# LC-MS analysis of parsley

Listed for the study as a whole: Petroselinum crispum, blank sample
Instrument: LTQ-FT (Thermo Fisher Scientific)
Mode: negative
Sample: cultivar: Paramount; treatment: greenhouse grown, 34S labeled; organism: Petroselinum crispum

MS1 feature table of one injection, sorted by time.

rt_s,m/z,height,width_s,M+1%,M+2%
2282,563.235,4.5e4,12,-,-
2282,519.173,3.0e4,26,24,-
2282,473.167,2.1e4,15,-,-
2282,435.188,1.8e4,19,24,-
2284,433.209,4.3e4,19,20,-
2284,561.259,3.3e4,12,26,-
2284,607.264,3.2e4,12,17,-
2284,725.215,3.2e4,14,28,-
2284,649.988,1.8e4,13,-,-
2284,981.383,1.8e4,17,52,-
2286,679.210,5.3e4,13,33,-
2286,1027.460,3.9e4,23,53,24
2286,833.309,3.5e4,25,-,-
2286,897.398,2.8e4,15,43,-
2286,885.361,2.4e4,11,54,-
2286,735.272,2.0e4,11,-,-
2286,593.209,1.9e4,27,-,-
2289,837.340,8.2e4,18,41,10
2289,799.210,3.5e4,11,39,-
2289,581.595,3.3e4,19,-,-
2289,526.203,3.2e4,19,-,-
2289,835.325,3.2e4,18,50,-
2289,793.240,2.5e4,13,33,-
2289,401.135,2.0e4,24,41,-
2289,955.440,1.8e4,15,34,-
2291,577.215,5.3e4,18,28,-
2291,613.901,2.4e4,16,-,-
2291,499.123,2.3e4,22,-,-
2291,385.115,2.3e4,25,-,-
2291,401.132,1.8e4,14,-,-
2291,447.141,1.7e4,20,-,-
2293,1251.459,4.9e4,14,58,26
2293,729.262,4.1e4,14,35,-
2293,875.355,2.7e4,17,31,-
2293,581.577,2.5e4,18,-,-
2293,787.267,1.9e4,18,41,-
2295,803.298,6.7e4,14,43,-
2295,907.345,6.4e4,19,47,-
2295,464.142,4.9e4,16,16,-
2295,437.123,4.4e4,19,26,34
2295,889.298,3.7e4,16,51,-
2295,1159.411,3.3e4,9,-,-
2295,355.104,3.3e4,17,-,-
2295,650.019,2.7e4,24,-,-
2295,447.143,2.4e4,15,-,-
2295,447.159,2.3e4,16,-,-
2295,839.274,2.3e4,14,-,-
2295,690.643,2.2e4,24,-,-
2295,401.139,2.2e4,24,36,-
2295,539.235,1.9e4,17,-,-
2298,911.378,8.4e4,17,60,14
2298,883.418,4.5e4,11,37,-
2298,1381.250,2.2e4,32,-,-
2298,736.684,2.0e4,19,-,-
2298,1105.017,1.8e4,11,-,-
2298,935.414,1.8e4,13,-,-
2298,579.267,1.7e4,13,-,-
2298,839.319,1.7e4,17,-,-
2300,481.266,5.3e4,11,26,-
2300,1097.259,3.5e4,11,-,-
2300,650.030,3.0e4,6,-,-
2300,526.216,2.9e4,11,-,-
2300,613.911,2.4e4,15,67,-
2300,1499.457,2.4e4,9,-,-
2300,371.172,2.3e4,15,-,-
2300,1015.389,2.3e4,11,-,-
2300,480.459,2.2e4,20,-,-
2300,489.126,1.9e4,22,-,-
2300,569.245,1.7e4,13,-,-
2300,747.236,1.7e4,15,-,-
2302,756.255,7.0e4,11,-,-
2302,1215.398,6.7e4,15,61,19
2302,613.236,5.0e4,13,33,-
2302,1231.375,4.4e4,11,65,-
2302,1157.358,3.9e4,15,62,-
2302,985.357,3.4e4,13,41,-
2302,581.610,2.0e4,21,-,-
2302,907.310,1.7e4,13,71,-
2304,356.098,6.5e4,12,16,-
2304,489.104,5.9e4,14,24,-
2304,1043.225,5.6e4,10,99,-
2304,896.223,4.7e4,8,83,-
2304,695.128,3.5e4,21,50,-
2304,1052.253,3.3e4,10,73,-
2304,354.102,3.2e4,12,-,-
2304,765.245,2.8e4,14,39,-
2304,1050.258,2.2e4,10,-,-
2304,531.114,2.0e4,27,-,-
2306,695.648,8.9e4,10,-,-
2306,1233.354,7.3e4,12,55,24
2306,1391.304,6.9e4,10,63,27
2306,820.323,4.0e4,8,29,-
2306,861.305,4.0e4,16,45,-
2306,873.340,2.8e4,12,-,-
2306,1031.290,2.8e4,12,58,-
2306,819.331,2.6e4,10,-,-
2306,879.387,2.2e4,12,39,-
2306,480.449,1.9e4,27,-,-
2306,927.261,1.9e4,8,106,-
2306,818.330,1.7e4,10,-,-
2308,325.093,8.0e4,6,-,-
2308,559.168,5.0e4,16,22,-
2308,335.135,4.8e4,21,14,-
2308,725.194,3.2e4,12,39,-
2308,799.362,3.1e4,12,46,-
2308,874.334,2.7e4,10,50,-
2308,581.585,2.5e4,21,-,-
2308,973.452,2.3e4,12,-,-
2308,650.008,2.2e4,16,-,-
2308,872.338,2.2e4,8,-,-
2308,1381.218,2.1e4,29,-,-
2308,887.377,2.0e4,23,40,-
2308,1421.352,1.9e4,10,75,-
2308,1155.306,1.8e4,12,63,-
2308,690.630,1.7e4,40,-,-
2308,736.671,1.7e4,16,-,-
2310,853.372,4.3e4,12,47,-
2310,563.141,3.9e4,10,-,-
2310,1023.429,2.3e4,14,63,-
2310,1027.462,1.9e4,16,-,-
2310,673.293,1.8e4,12,-,-
2312,363.093,8.7e4,10,-,-
2312,1021.248,7.3e4,16,44,17
2312,923.378,5.3e4,12,36,13
2312,949.450,4.7e4,10,52,-
2312,361.097,4.4e4,10,-,-
2312,1027.388,3.3e4,10,50,-
2312,1003.462,3.1e4,10,49,-
2312,775.362,3.0e4,12,-,-
2312,553.207,2.3e4,14,-,-
2312,1025.445,2.3e4,14,-,-
2312,1081.474,2.3e4,10,45,-
2312,827.318,1.8e4,21,61,-
2314,625.178,9.4e4,14,28,-
2314,977.389,8.2e4,10,44,17
2314,899.378,7.7e4,12,39,9
2314,881.329,6.1e4,14,41,-
2314,879.334,3.2e4,14,42,-
2314,953.425,2.9e4,12,54,-
2314,925.451,2.7e4,10,-,-
2314,949.377,2.3e4,12,37,-
2314,973.378,2.0e4,14,40,-
2314,671.184,1.8e4,14,-,-
2316,517.157,6.5e4,17,24,-
2316,465.162,5.3e4,17,18,-
2316,951.279,3.4e4,13,50,-
2316,803.319,3.3e4,15,33,29
2316,875.414,3.0e4,12,42,-
2316,487.146,2.5e4,23,27,-
2316,391.198,2.4e4,17,-,-
2316,801.323,2.2e4,10,-,-
2316,563.163,2.1e4,16,-,-
2316,947.435,1.9e4,15,55,-
2318,435.188,2.5e4,35,-,-
2318,661.236,2.4e4,22,33,-
2318,609.147,2.1e4,13,-,-
2318,559.204,1.9e4,26,-,-
2318,607.189,1.8e4,16,25,-
2320,361.097,6.8e4,13,15,-
2320,713.304,6.6e4,11,-,-
2320,761.288,6.6e4,13,41,17
2320,687.197,5.1e4,16,30,-
2320,835.252,4.4e4,15,43,-
2320,817.278,3.9e4,11,37,-
2320,537.183,3.6e4,13,27,-
2320,491.178,2.2e4,15,-,-
2320,843.258,2.2e4,15,49,-
2323,689.193,9.1e4,13,32,8
2323,437.167,8.2e4,16,19,-
2323,763.267,6.8e4,13,33,-
2323,833.309,6.6e4,16,37,8
2323,655.262,6.5e4,23,33,-
2323,375.167,5.1e4,55,20,-
2323,803.299,4.2e4,16,37,-
2323,719.278,2.6e4,16,29,-
2323,671.257,2.6e4,27,40,-
2323,613.141,2.3e4,18,33,-
2323,364.096,2.0e4,15,-,-
2325,831.294,2.8e4,20,38,-
2325,501.162,2.6e4,13,-,-
2325,857.274,2.4e4,13,38,26
2325,707.278,2.3e4,13,32,-
2325,827.262,2.3e4,11,35,-
2325,649.997,2.1e4,22,-,-
2325,552.140,2.0e4,18,22,-
2327,1163.334,1.7e4,12,-,-
2329,383.193,4.3e4,16,16,-
2329,769.220,4.0e4,16,36,-
2329,495.209,2.9e4,18,25,-
2329,1189.383,2.6e4,14,45,-
2329,1233.378,2.3e4,14,48,-
2329,581.563,2.2e4,12,-,-
2329,645.205,1.8e4,18,-,-
2329,1231.359,1.7e4,16,49,-
2332,1451.826,7.6e4,9,41,-
2332,561.126,5.4e4,16,37,-
2332,1095.300,3.6e4,12,57,26
2332,1169.288,2.6e4,14,39,-
2332,1495.367,2.3e4,9,57,-
2332,613.215,2.2e4,16,37,-
2332,145.035,2.0e4,14,-,-
2332,603.136,1.9e4,14,-,-
2334,1263.367,8.8e4,14,69,28
2334,1159.339,7.1e4,12,50,31
2334,477.105,3.5e4,16,27,-
2334,433.172,3.1e4,17,23,-
2334,1187.370,2.8e4,18,55,-
2334,526.183,2.3e4,29,-,-
2334,581.571,2.2e4,11,-,-
2334,557.188,2.1e4,21,20,-
2334,399.130,2.1e4,22,-,-
2334,649.986,1.9e4,14,-,-
2334,1357.847,1.8e4,14,-,-
2337,389.182,2.8e4,15,26,-
2337,581.578,2.6e4,22,-,-
2337,971.379,2.1e4,13,59,-
2337,1073.238,1.8e4,12,70,-
2337,567.194,1.8e4,19,-,-
2339,713.303,7.5e4,13,37,-
2339,1165.386,6.8e4,13,56,26
2339,1191.401,4.9e4,13,62,-
2339,1021.248,4.1e4,13,-,-
2339,873.398,3.1e4,10,43,-
2339,1421.316,2.7e4,10,79,-
2339,581.210,2.4e4,23,-,-
2339,1233.352,2.0e4,10,55,-
2341,711.288,3.0e4,12,33,-
2341,581.596,2.3e4,19,-,-
2341,526.207,2.1e4,14,-,-
2341,650.017,2.1e4,19,-,-
2341,899.415,1.9e4,8,41,-
2341,821.382,1.9e4,10,-,-
2341,613.906,1.8e4,21,-,-
2343,699.251,7.0e4,14,33,6
2343,1135.374,3.9e4,10,51,-
2343,593.152,3.8e4,22,34,-
2343,739.188,3.2e4,12,37,-
2343,1161.391,2.6e4,10,52,-
2343,1083.358,2.4e4,8,40,-
2343,951.466,2.1e4,10,36,-
2343,341.124,1.9e4,10,-,-
2343,851.357,1.9e4,12,-,-
2343,689.267,1.8e4,16,40,-
2344,825.340,2.9e4,14,28,-
2344,651.291,2.8e4,11,23,-
2344,421.098,2.8e4,16,13,-
2344,827.189,2.8e4,11,37,-
2344,803.392,2.5e4,16,46,-
2344,605.286,2.2e4,9,25,-
2344,581.604,1.8e4,9,-,-
2346,619.189,7.5e4,16,28,-
2346,385.115,3.6e4,18,15,-
2346,431.120,2.9e4,20,19,21
2348,493.193,1.9e4,16,-,-
2348,521.188,1.8e4,20,-,-
2350,683.147,9.5e4,18,30,6
2350,1239.437,2.0e4,12,56,35
2352,639.157,6.0e4,14,33,-
2352,665.194,3.5e4,18,28,-
2352,817.220,3.2e4,12,46,-
2352,827.392,2.5e4,10,-,-
2352,845.216,2.2e4,12,36,-
2352,1163.385,1.9e4,10,61,-
2354,565.251,1.0e5,21,28,-
2354,489.162,3.2e4,15,23,-
2354,361.151,2.6e4,29,13,-
2354,1263.438,2.2e4,11,60,42
2354,799.361,1.9e4,11,47,-
2357,449.109,9.8e4,19,18,-
2357,335.135,6.0e4,17,17,-
2357,503.178,5.9e4,31,25,-
2357,551.178,5.5e4,15,27,-
2357,517.157,2.6e4,24,24,-
2357,431.156,2.5e4,17,17,-
2357,477.162,2.0e4,15,-,-
2357,495.115,1.9e4,17,22,-
2357,543.136,1.8e4,15,-,-
2359,519.245,3.1e4,23,28,-
2359,1127.326,1.8e4,11,66,-
2361,791.335,3.8e4,17,34,-
2361,793.351,2.1e4,11,50,-
2361,483.209,1.8e4,35,29,-
2361,526.203,1.8e4,60,-,-
2361,501.162,1.8e4,19,23,-
2361,325.133,1.8e4,15,-,-
2363,563.235,7.4e4,15,20,-
2363,777.225,2.5e4,11,42,-
2363,847.361,2.2e4,13,39,-
2363,462.125,1.9e4,11,-,-
2365,655.225,8.5e4,15,32,4
2365,715.318,6.7e4,13,32,9
2365,223.045,5.0e4,9,-,-
2365,789.319,4.0e4,24,38,-
2365,559.204,3.1e4,13,30,-
2365,563.162,2.6e4,21,-,-
2365,709.365,2.1e4,11,38,-
2368,839.392,3.1e4,11,35,-
2368,895.418,2.0e4,13,44,-
2368,1097.316,1.8e4,11,49,-
2370,481.266,5.7e4,13,18,-
2370,835.324,5.4e4,13,39,10
2370,551.161,1.8e4,13,-,-
2372,307.103,7.4e4,20,13,-
2372,305.107,3.8e4,18,15,-
2372,591.194,3.2e4,37,31,-
2372,533.152,1.9e4,20,26,-
2374,1023.262,9.0e4,11,42,13
2374,1027.330,5.4e4,11,43,15
2374,731.260,4.8e4,17,29,-
2374,729.264,3.3e4,17,28,-
2374,371.099,3.1e4,18,21,-
2374,355.104,2.7e4,20,19,-
2376,583.204,5.8e4,15,27,-
2376,381.177,2.8e4,7,-,-
2376,371.135,2.2e4,17,-,-
2376,1003.257,1.7e4,11,43,-
2378,1203.363,7.1e4,13,52,18
2378,447.094,7.1e4,13,15,-
2378,489.104,5.4e4,11,19,-
2378,713.303,4.9e4,13,31,-
2378,695.649,4.8e4,9,-,-
2378,1043.224,2.0e4,9,118,-
2378,1051.258,1.7e4,11,50,-
2381,385.187,6.0e4,7,-,-
2381,1157.359,5.8e4,15,48,25
2381,1173.353,2.3e4,15,65,28
2381,650.024,1.7e4,17,-,-
2383,1077.332,1.0e5,10,49,14
2383,857.200,9.3e4,15,42,9
2383,223.045,9.2e4,22,8,-
2383,221.049,5.6e4,26,11,-
2383,811.194,3.1e4,15,40,23
2383,693.297,3.0e4,22,37,-
2383,701.250,2.4e4,15,27,-
2383,757.293,1.9e4,13,28,-
2383,817.314,1.7e4,15,-,-
2385,609.240,9.3e4,15,27,-
2385,607.244,6.1e4,13,29,-
2385,593.152,3.7e4,24,-,-
2385,581.600,2.1e4,28,-,-
2387,817.387,4.9e4,13,44,-
2387,813.377,4.4e4,13,47,-
2387,1015.443,3.1e4,13,42,-
2387,437.167,2.5e4,17,19,-
2387,685.255,2.5e4,26,35,-
2387,823.361,2.1e4,15,34,29
2387,605.230,2.0e4,15,32,-
2389,679.152,5.2e4,15,31,-
2389,777.319,2.2e4,13,-,-
2389,507.200,2.1e4,29,27,-
2389,581.589,1.9e4,9,-,-
2389,985.415,1.7e4,26,55,28
2391,969.419,6.9e4,15,49,-
2391,917.330,5.8e4,11,36,13
2391,669.168,4.6e4,14,25,-
2391,449.110,2.3e4,17,-,-
2394,1111.352,8.6e4,11,55,18
2394,1107.341,5.9e4,11,52,18
2394,544.204,3.1e4,18,32,-
2394,913.321,3.1e4,14,38,-
2394,517.157,2.0e4,14,-,-
2394,1039.352,1.8e4,16,61,-
2396,1187.368,7.0e4,11,52,26
2396,477.104,4.5e4,11,25,-
2396,449.167,3.7e4,26,22,-
2396,993.347,3.6e4,13,50,25
2396,1257.302,2.5e4,11,53,-
2396,1233.375,2.5e4,11,64,-
2396,519.115,2.2e4,13,27,-
2396,553.157,1.9e4,18,-,-
2396,353.182,1.9e4,16,-,-
2396,695.317,1.8e4,11,33,-
2396,650.017,1.8e4,20,-,-
2398,649.236,5.4e4,18,32,6
2398,665.137,4.1e4,13,27,-
2398,567.266,2.2e4,20,21,-
2398,575.162,1.8e4,25,26,-
2398,439.183,1.8e4,20,18,-
2398,1009.341,1.7e4,18,-,-
2400,551.178,2.7e4,15,-,-
2402,459.188,8.3e4,25,21,-
2402,497.224,5.3e4,27,24,-
2402,699.251,3.6e4,13,30,-
2402,629.209,2.8e4,15,28,-
2402,401.185,1.9e4,13,-,-
2402,431.120,1.7e4,18,-,-
2404,477.198,1.0e5,29,20,-
2404,498.162,7.7e4,16,20,-
2407,563.235,3.5e4,27,33,-
2407,775.267,2.8e4,14,33,-
2407,713.157,1.9e4,18,44,-
2409,519.135,9.0e4,14,19,-
2409,547.240,7.1e4,14,21,-
2409,379.198,5.9e4,14,20,-
2409,517.139,5.8e4,16,24,-
2411,635.314,9.4e4,14,25,-
2411,571.225,2.0e4,16,-,-
2414,779.277,4.3e4,20,34,-
2414,795.330,3.6e4,16,37,-
2414,679.282,2.3e4,20,38,-
